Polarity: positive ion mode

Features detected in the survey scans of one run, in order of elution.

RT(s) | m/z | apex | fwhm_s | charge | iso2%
536 | 266.244 | 7.2e5 | 13 | 1 | -
536 | 197.992 | 4.8e5 | 13 | - | -
536 | 154.990 | 4.6e5 | 35 | - | -
536 | 235.980 | 4.1e5 | 16 | - | -
536 | 291.101 | 4.0e5 | 28 | - | -
536 | 300.202 | 3.9e5 | 28 | - | -
536 | 314.916 | 3.6e5 | 38 | - | -
536 | 230.982 | 3.3e5 | 19 | - | -
536 | 186.058 | 3.3e5 | 38 | - | -
536 | 425.222 | 2.1e5 | 22 | - | -
536 | 215.982 | 1.7e5 | 19 | - | -
539 | 304.892 | 1.2e6 | 16 | - | -
539 | 195.993 | 4.9e5 | 22 | - | -
539 | 234.943 | 3.8e5 | 16 | - | -
539 | 382.869 | 3.7e5 | 120 | - | -
539 | 211.004 | 3.6e5 | 28 | - | -
539 | 332.978 | 2.9e5 | 85 | - | -
539 | 215.125 | 2.7e5 | 31 | - | -
539 | 421.322 | 2.4e5 | 16 | - | -
539 | 279.909 | 2.3e5 | 13 | - | -
539 | 239.225 | 2.0e5 | 16 | - | -
542 | 391.284 | 9.8e5 | 28 | - | -
542 | 217.003 | 6.9e5 | 22 | - | -
542 | 394.128 | 6.8e5 | 60 | 1 | -
542 | 331.029 | 5.9e5 | 22 | - | -
542 | 258.887 | 5.7e5 | 25 | - | -
542 | 279.159 | 4.6e5 | 22 | - | -
542 | 255.232 | 3.2e5 | 50 | - | -
542 | 158.002 | 3.1e5 | 113 | - | -
542 | 238.935 | 3.0e5 | 69 | - | -
542 | 232.967 | 3.0e5 | 28 | - | -
542 | 180.990 | 2.9e5 | 44 | - | -
542 | 332.886 | 2.7e5 | 101 | - | -
542 | 327.200 | 2.0e5 | 28 | - | -
542 | 242.982 | 2.0e5 | 50 | - | -
542 | 449.354 | 2.0e5 | 28 | - | -
542 | 156.990 | 1.9e5 | 22 | - | -
542 | 171.992 | 1.8e5 | 44 | - | -
542 | 223.677 | 1.7e5 | 19 | - | -
545 | 204.967 | 7.6e5 | 16 | - | -
545 | 201.976 | 7.0e5 | 38 | - | -
545 | 235.980 | 4.9e5 | 41 | - | -
545 | 320.874 | 4.0e5 | 110 | - | -
545 | 182.190 | 3.4e5 | 25 | - | -
545 | 237.942 | 3.1e5 | 22 | - | -
545 | 243.002 | 2.8e5 | 41 | - | -
545 | 345.096 | 2.7e5 | 31 | - | -
545 | 201.975 | 2.5e5 | 41 | - | -
545 | 204.087 | 2.5e5 | 85 | - | -
545 | 100.656 | 1.5e5 | 28 | - | -
548 | 223.988 | 1.1e6 | 31 | - | -
548 | 186.981 | 8.2e5 | 31 | - | -
548 | 316.914 | 6.6e5 | 28 | - | -
548 | 184.961 | 5.0e5 | 35 | - | -
548 | 196.017 | 4.3e5 | 35 | - | -
548 | 213.018 | 3.6e5 | 38 | - | -
548 | 199.975 | 3.5e5 | 28 | - | -
548 | 172.048 | 3.0e5 | 19 | - | -
548 | 288.919 | 2.8e5 | 107 | - | -
548 | 244.973 | 2.8e5 | 25 | - | -
548 | 328.915 | 2.4e5 | 19 | - | -
548 | 188.978 | 1.4e5 | 22 | - | -
551 | 327.201 | 1.3e6 | 16 | 1 | -
551 | 345.091 | 1.1e6 | 19 | 2 | -
551 | 158.961 | 1.0e6 | 53 | - | -
551 | 154.990 | 6.4e5 | 35 | - | -
551 | 172.977 | 4.3e5 | 88 | - | -
551 | 266.938 | 4.2e5 | 31 | - | -
551 | 171.993 | 3.8e5 | 98 | - | -
551 | 253.965 | 2.9e5 | 82 | - | -
551 | 200.989 | 2.5e5 | 110 | - | -
551 | 320.936 | 2.4e5 | 28 | - | -
551 | 344.592 | 2.2e5 | 25 | - | -
551 | 353.866 | 2.1e5 | 38 | - | -
551 | 293.855 | 2.1e5 | 31 | - | -
551 | 172.115 | 1.8e5 | 13 | - | -
551 | 286.921 | 1.7e5 | 41 | - | -
554 | 214.003 | 1.1e6 | 25 | - | -
554 | 286.881 | 7.3e5 | 31 | - | -
554 | 203.983 | 4.9e5 | 28 | - | -
554 | 236.935 | 4.1e5 | 50 | - | -
554 | 304.932 | 3.6e5 | 85 | - | -
554 | 209.661 | 3.1e5 | 35 | - | -
554 | 241.002 | 1.9e5 | 31 | - | -
554 | 224.988 | 1.8e5 | 35 | - | -
554 | 249.042 | 1.7e5 | 35 | - | -
554 | 198.017 | 1.6e5 | 22 | - | -
558 | 304.891 | 1.3e6 | 19 | - | -
558 | 254.949 | 1.3e6 | 28 | - | -
558 | 448.350 | 1.2e6 | 57 | - | -
558 | 266.244 | 1.1e6 | 57 | 1 | -
558 | 224.012 | 9.3e5 | 123 | - | -
558 | 207.985 | 6.4e5 | 57 | - | -
558 | 167.013 | 6.3e5 | 35 | - | -
558 | 284.911 | 4.8e5 | 44 | - | -
558 | 245.993 | 4.3e5 | 31 | - | -
558 | 226.012 | 3.6e5 | 98 | - | -
558 | 403.809 | 3.3e5 | 57 | - | -
558 | 283.910 | 3.2e5 | 88 | - | -
558 | 167.012 | 3.1e5 | 85 | - | -
558 | 210.170 | 3.1e5 | 53 | - | -
558 | 257.968 | 2.5e5 | 35 | - | -
558 | 395.220 | 2.5e5 | 25 | - | -
558 | 286.906 | 2.4e5 | 66 | - | -
558 | 208.039 | 2.2e5 | 60 | - | -
558 | 327.908 | 2.2e5 | 44 | - | -
558 | 410.186 | 2.1e5 | 25 | - | -
558 | 241.216 | 2.0e5 | 47 | - | -
558 | 227.985 | 1.7e5 | 22 | - | -
558 | 171.099 | 1.7e5 | 25 | - | -
558 | 184.003 | 1.6e5 | 22 | - | -
561 | 113.992 | 1.0e6 | 35 | - | -
561 | 217.003 | 1.0e6 | 22 | - | -
561 | 264.934 | 8.7e5 | 22 | - | -
561 | 113.991 | 8.2e5 | 94 | - | -
561 | 433.331 | 7.3e5 | 116 | 1 | -
561 | 306.892 | 6.9e5 | 57 | - | -
561 | 187.960 | 5.5e5 | 38 | - | -
561 | 197.993 | 5.2e5 | 31 | - | -
561 | 211.004 | 5.0e5 | 28 | - | -
561 | 184.961 | 4.9e5 | 28 | - | -
561 | 301.888 | 3.9e5 | 53 | - | -
561 | 216.967 | 3.4e5 | 47 | - | -
561 | 237.939 | 3.1e5 | 35 | - | -
561 | 248.034 | 3.0e5 | 31 | - | -
561 | 118.470 | 2.9e5 | 38 | - | -
561 | 271.964 | 2.8e5 | 53 | - | -
561 | 249.970 | 2.6e5 | 57 | - | -
561 | 203.971 | 2.3e5 | 28 | - | -
561 | 118.469 | 2.2e5 | 113 | - | -
561 | 188.960 | 1.7e5 | 38 | - | -
564 | 223.988 | 1.3e6 | 98 | - | -
564 | 227.980 | 9.7e5 | 126 | - | -
564 | 226.012 | 8.9e5 | 116 | - | -
564 | 279.159 | 6.2e5 | 22 | - | -
564 | 331.029 | 5.7e5 | 63 | - | -
564 | 216.123 | 2.7e5 | 47 | - | -
564 | 200.996 | 2.5e5 | 31 | - | -
564 | 200.972 | 2.3e5 | 66 | - | -
564 | 215.982 | 2.0e5 | 25 | - | -
564 | 100.655 | 1.8e5 | 110 | - | -
564 | 128.951 | 1.7e5 | 28 | - | -
564 | 194.975 | 1.5e5 | 22 | - | -
567 | 204.967 | 8.7e5 | 25 | - | -
567 | 286.881 | 7.2e5 | 25 | - | -
567 | 237.938 | 4.4e5 | 41 | - | -
567 | 248.034 | 4.2e5 | 25 | - | -
567 | 258.886 | 4.1e5 | 31 | - | -
567 | 309.131 | 2.7e5 | 44 | - | -
567 | 257.928 | 2.5e5 | 72 | - | -
567 | 213.983 | 2.5e5 | 76 | - | -
570 | 438.217 | 1.0e6 | 63 | - | -
570 | 215.125 | 4.6e5 | 25 | - | -
570 | 193.143 | 3.3e5 | 38 | - | -
570 | 232.967 | 3.1e5 | 69 | - | -
570 | 224.988 | 2.7e5 | 76 | - | -
570 | 188.978 | 2.3e5 | 47 | - | -
570 | 139.774 | 1.7e5 | 116 | - | -
570 | 227.986 | 1.4e5 | 19 | - | -
573 | 264.933 | 7.2e5 | 66 | - | -
573 | 158.003 | 6.0e5 | 28 | - | -
573 | 331.885 | 4.9e5 | 101 | - | -
573 | 241.884 | 3.2e5 | 41 | - | -
573 | 180.990 | 2.8e5 | 44 | - | -
573 | 156.990 | 2.3e5 | 35 | - | -
573 | 269.247 | 2.2e5 | 41 | - | -
573 | 243.978 | 2.0e5 | 72 | - | -
573 | 173.030 | 1.9e5 | 50 | - | -
573 | 280.915 | 1.7e5 | 28 | - | -
576 | 486.046 | 1.1e6 | 9 | - | -
576 | 217.003 | 9.0e5 | 41 | - | -
576 | 230.982 | 5.8e5 | 19 | - | -
576 | 210.170 | 4.5e5 | 35 | - | -
576 | 234.943 | 4.1e5 | 41 | - | -
576 | 225.075 | 4.1e5 | 19 | - | -
576 | 211.004 | 4.1e5 | 22 | - | -
576 | 393.220 | 4.0e5 | 116 | - | -
576 | 200.991 | 3.9e5 | 31 | - | -
576 | 387.128 | 2.6e5 | 19 | - | -
576 | 299.913 | 2.2e5 | 31 | - | -
576 | 277.096 | 1.7e5 | 22 | - | -
580 | 371.227 | 1.2e6 | 22 | - | -
580 | 487.053 | 8.8e5 | 16 | - | -
580 | 393.210 | 7.7e5 | 13 | - | -
580 | 409.111 | 6.0e5 | 22 | - | -
580 | 199.975 | 4.9e5 | 53 | - | -
580 | 215.125 | 4.2e5 | 13 | - | -
580 | 193.143 | 4.1e5 | 22 | - | -
580 | 302.896 | 3.2e5 | 57 | - | -
580 | 191.055 | 2.3e5 | 22 | - | -
580 | 410.186 | 1.9e5 | 28 | - | -
583 | 204.967 | 8.1e5 | 25 | - | -
583 | 195.993 | 6.3e5 | 53 | - | -
583 | 181.988 | 3.2e5 | 63 | - | -
583 | 225.996 | 2.3e5 | 41 | - | -
583 | 201.975 | 1.9e5 | 19 | - | -
583 | 276.897 | 1.8e5 | 31 | - | -
586 | 284.044 | 8.8e5 | 16 | - | -
586 | 204.966 | 2.4e5 | 63 | - | -
589 | 266.938 | 4.5e5 | 16 | - | -
589 | 461.363 | 3.0e5 | 79 | - | -
589 | 186.058 | 2.9e5 | 47 | - | -
589 | 200.033 | 2.6e5 | 66 | - | -
589 | 241.216 | 2.4e5 | 66 | - | -
589 | 217.107 | 2.2e5 | 25 | - | -
592 | 241.541 | 5.9e5 | 28 | - | -
592 | 320.936 | 1.8e5 | 31 | - | -
595 | 306.892 | 9.5e5 | 25 | - | -
595 | 397.191 | 7.9e5 | 116 | - | -
595 | 184.961 | 7.2e5 | 41 | - | -
595 | 304.175 | 6.8e5 | 57 | - | -
595 | 237.170 | 4.3e5 | 38 | - | -
595 | 449.814 | 3.6e5 | 113 | - | -
595 | 293.855 | 2.6e5 | 28 | - | -
598 | 254.949 | 1.1e6 | 57 | - | -
598 | 286.881 | 7.2e5 | 50 | - | -
598 | 258.886 | 5.5e5 | 16 | - | -
598 | 211.004 | 4.7e5 | 16 | - | -
598 | 314.916 | 3.7e5 | 82 | - | -
598 | 244.973 | 2.8e5 | 53 | - | -
598 | 158.002 | 2.8e5 | 98 | - | -
598 | 203.971 | 2.8e5 | 22 | - | -
598 | 353.866 | 2.3e5 | 47 | - | -
598 | 186.058 | 2.3e5 | 31 | - | -
602 | 204.967 | 9.5e5 | 16 | - | -
602 | 201.976 | 5.3e5 | 38 | - | -
602 | 284.911 | 5.0e5 | 22 | - | -
602 | 203.983 | 3.9e5 | 25 | - | -
602 | 439.221 | 3.2e5 | 104 | - | -
602 | 237.942 | 2.9e5 | 57 | - | -
602 | 238.943 | 2.1e5 | 28 | - | -
602 | 275.889 | 1.7e5 | 22 | - | -
605 | 113.992 | 9.9e5 | 60 | - | -
605 | 453.210 | 5.4e5 | 13 | - | -
605 | 196.017 | 4.2e5 | 19 | - | -
605 | 279.909 | 3.7e5 | 66 | - | -
605 | 239.225 | 3.5e5 | 66 | - | -
605 | 216.123 | 2.6e5 | 50 | - | -
605 | 311.886 | 2.6e5 | 41 | - | -
605 | 236.149 | 2.6e5 | 53 | - | -
605 | 243.002 | 2.6e5 | 50 | - | -
605 | 200.972 | 2.3e5 | 44 | - | -
605 | 249.957 | 1.9e5 | 13 | - | -
608 | 266.244 | 1.1e6 | 19 | - | -
608 | 216.143 | 7.1e5 | 13 | - | -
608 | 316.914 | 5.6e5 | 25 | - | -
608 | 172.977 | 4.5e5 | 31 | - | -
608 | 237.938 | 3.7e5 | 16 | - | -
608 | 200.996 | 3.5e5 | 38 | - | -
608 | 309.937 | 3.3e5 | 110 | - | -
608 | 421.322 | 3.2e5 | 94 | - | -
608 | 181.988 | 3.0e5 | 44 | - | -
608 | 234.947 | 2.1e5 | 28 | - | -
608 | 173.030 | 2.0e5 | 31 | - | -
608 | 139.988 | 1.8e5 | 82 | - | -
611 | 413.087 | 1.3e6 | 16 | - | -
611 | 259.151 | 5.3e5 | 25 | - | -
611 | 145.930 | 2.4e5 | 22 | - | -
614 | 145.351 | 1.2e6 | 13 | - | -
614 | 145.351 | 7.3e5 | 16 | - | -
614 | 306.892 | 6.5e5 | 44 | - | -
614 | 237.170 | 5.9e5 | 19 | - | -
614 | 228.986 | 5.8e5 | 35 | - | -
614 | 195.993 | 5.3e5 | 41 | - | -
614 | 187.960 | 4.7e5 | 38 | - | -
614 | 228.007 | 3.3e5 | 22 | - | -
614 | 167.012 | 3.3e5 | 79 | - | -
614 | 217.998 | 2.5e5 | 47 | - | -
617 | 154.990 | 8.2e5 | 76 | - | -
617 | 211.046 | 5.7e5 | 9 | - | -
617 | 211.004 | 5.2e5 | 22 | - | -
617 | 180.990 | 3.4e5 | 44 | - | -
617 | 145.353 | 3.2e5 | 53 | - | -
617 | 229.987 | 2.9e5 | 47 | - | -
617 | 244.973 | 2.6e5 | 19 | - | -
617 | 156.991 | 2.4e5 | 44 | - | -
617 | 352.908 | 2.4e5 | 25 | - | -
617 | 332.893 | 2.0e5 | 38 | - | -
617 | 190.979 | 1.9e5 | 31 | - | -
617 | 286.921 | 1.7e5 | 25 | - | -
620 | 145.350 | 1.2e6 | 22 | - | -
620 | 412.121 | 8.7e5 | 13 | - | -
620 | 196.017 | 4.6e5 | 19 | - | -
620 | 181.014 | 2.9e5 | 44 | - | -
620 | 232.980 | 2.8e5 | 41 | - | -
620 | 255.232 | 2.8e5 | 76 | - | -
620 | 249.957 | 2.5e5 | 44 | - | -
620 | 215.983 | 2.2e5 | 38 | - | -
620 | 203.971 | 2.1e5 | 28 | - | -
620 | 191.055 | 2.1e5 | 13 | - | -
620 | 173.030 | 1.6e5 | 31 | - | -
624 | 225.987 | 1.2e6 | 41 | - | -
624 | 204.967 | 8.1e5 | 16 | - | -
624 | 197.992 | 6.4e5 | 38 | - | -
624 | 167.013 | 6.0e5 | 66 | - | -
624 | 230.982 | 5.8e5 | 38 | - | -
624 | 199.975 | 3.8e5 | 35 | - | -
624 | 239.225 | 3.2e5 | 69 | - | -
624 | 283.263 | 3.1e5 | 110 | - | -
624 | 494.812 | 2.8e5 | 82 | - | -
624 | 291.951 | 2.5e5 | 66 | - | -
624 | 156.990 | 2.2e5 | 38 | - | -
624 | 321.894 | 2.2e5 | 25 | - | -
624 | 294.863 | 2.1e5 | 35 | - | -
624 | 257.967 | 1.6e5 | 28 | - | -
624 | 100.656 | 1.4e5 | 22 | - | -
627 | 254.949 | 9.7e5 | 16 | - | -
627 | 201.976 | 6.9e5 | 22 | - | -
627 | 279.159 | 5.9e5 | 72 | - | -
627 | 184.961 | 5.4e5 | 41 | - | -
627 | 207.985 | 4.9e5 | 41 | - | -
627 | 308.887 | 3.3e5 | 94 | - | -
627 | 327.908 | 3.2e5 | 57 | - | -
627 | 236.168 | 1.9e5 | 44 | - | -
627 | 228.967 | 1.6e5 | 22 | - | -
630 | 277.107 | 1.1e6 | 9 | - | -
630 | 284.911 | 4.3e5 | 31 | - | -
630 | 461.363 | 3.5e5 | 22 | - | -
630 | 225.996 | 2.4e5 | 22 | - | -
630 | 113.964 | 1.9e5 | 22 | - | -
633 | 204.967 | 9.7e5 | 13 | - | -
633 | 217.003 | 9.3e5 | 16 | - | -
633 | 186.954 | 8.3e5 | 126 | - | -
633 | 186.058 | 3.9e5 | 19 | - | -
633 | 300.144 | 3.8e5 | 57 | - | -
633 | 304.932 | 3.7e5 | 41 | - | -
633 | 244.973 | 2.9e5 | 16 | - | -
633 | 403.809 | 2.8e5 | 41 | - | -
633 | 253.965 | 2.7e5 | 31 | - | -
633 | 286.906 | 2.7e5 | 28 | - | -
633 | 328.915 | 2.4e5 | 50 | - | -
633 | 201.983 | 2.0e5 | 22 | - | -
633 | 269.247 | 1.6e5 | 38 | - | -
636 | 145.349 | 1.3e6 | 25 | - | -
636 | 266.244 | 1.1e6 | 31 | 1 | -
636 | 211.004 | 6.6e5 | 22 | - | -
636 | 167.013 | 5.8e5 | 13 | - | -
636 | 158.003 | 5.6e5 | 50 | - | -
636 | 245.993 | 5.4e5 | 47 | - | -
636 | 258.886 | 4.6e5 | 35 | - | -
636 | 466.249 | 3.7e5 | 110 | - | -
636 | 234.943 | 3.7e5 | 35 | - | -
636 | 309.131 | 3.4e5 | 72 | - | -
636 | 392.288 | 3.3e5 | 113 | - | -
636 | 228.980 | 2.8e5 | 91 | - | -
636 | 217.107 | 2.8e5 | 35 | - | -
636 | 241.884 | 2.6e5 | 57 | - | -
636 | 293.855 | 2.2e5 | 28 | - | -
636 | 201.102 | 1.8e5 | 41 | - | -
639 | 186.981 | 8.7e5 | 44 | - | -
639 | 344.093 | 5.9e5 | 16 | - | -
639 | 228.983 | 5.8e5 | 88 | - | -
639 | 203.983 | 5.3e5 | 38 | - | -
639 | 196.017 | 5.0e5 | 35 | - | -
639 | 238.935 | 3.0e5 | 28 | - | -
639 | 228.007 | 3.0e5 | 76 | - | -
639 | 118.470 | 2.8e5 | 79 | - | -
639 | 202.987 | 2.3e5 | 22 | - | -
639 | 276.897 | 1.9e5 | 22 | - | -
642 | 145.349 | 8.3e5 | 9 | - | -
642 | 251.185 | 2.6e5 | 54 | - | -
642 | 163.060 | 1.9e5 | 82 | - | -
646 | 520.333 | 8.8e5 | 31 | - | -
646 | 163.060 | 2.1e5 | 69 | - | -
649 | 361.056 | 1.0e6 | 9 | - | -
652 | 655.119 | 1.0e6 | 16 | - | -
652 | 345.579 | 8.0e5 | 13 | - | -
652 | 180.777 | 4.7e5 | 13 | - | -
652 | 361.546 | 3.8e5 | 13 | - | -
655 | 366.993 | 1.2e6 | 16 | - | -
658 | 145.348 | 1.3e6 | 25 | - | -
658 | 214.003 | 1.0e6 | 13 | - | -
658 | 184.985 | 1.0e6 | 13 | - | -
658 | 217.003 | 6.1e5 | 25 | - | -
658 | 353.557 | 5.1e5 | 22 | - | -
661 | 199.987 | 1.1e6 | 16 | - | -
661 | 254.949 | 6.7e5 | 13 | - | -
661 | 203.983 | 4.1e5 | 22 | - | -
661 | 167.013 | 3.6e5 | 22 | - | -
661 | 276.896 | 2.4e5 | 22 | - | -
668 | 277.965 | 1.3e6 | 19 | - | -
668 | 204.967 | 9.2e5 | 35 | - | -
668 | 207.985 | 6.1e5 | 19 | - | -
668 | 320.874 | 2.5e5 | 19 | - | -
671 | 145.347 | 1.3e6 | 13 | - | -
671 | 266.938 | 5.4e5 | 25 | - | -
671 | 316.914 | 5.0e5 | 16 | - | -
671 | 184.961 | 4.3e5 | 16 | - | -
671 | 304.932 | 4.1e5 | 110 | - | -
671 | 203.056 | 3.4e5 | 19 | - | -
671 | 232.980 | 3.1e5 | 31 | - | -
671 | 181.988 | 2.2e5 | 31 | - | -
671 | 232.967 | 2.1e5 | 25 | - | -
671 | 191.055 | 2.0e5 | 31 | - | -
671 | 191.001 | 1.8e5 | 22 | - | -
674 | 186.981 | 7.8e5 | 28 | - | -
674 | 169.977 | 6.0e5 | 25 | - | -
674 | 196.017 | 5.8e5 | 25 | - | -
674 | 167.013 | 5.6e5 | 16 | - | -
674 | 331.885 | 3.7e5 | 85 | - | -
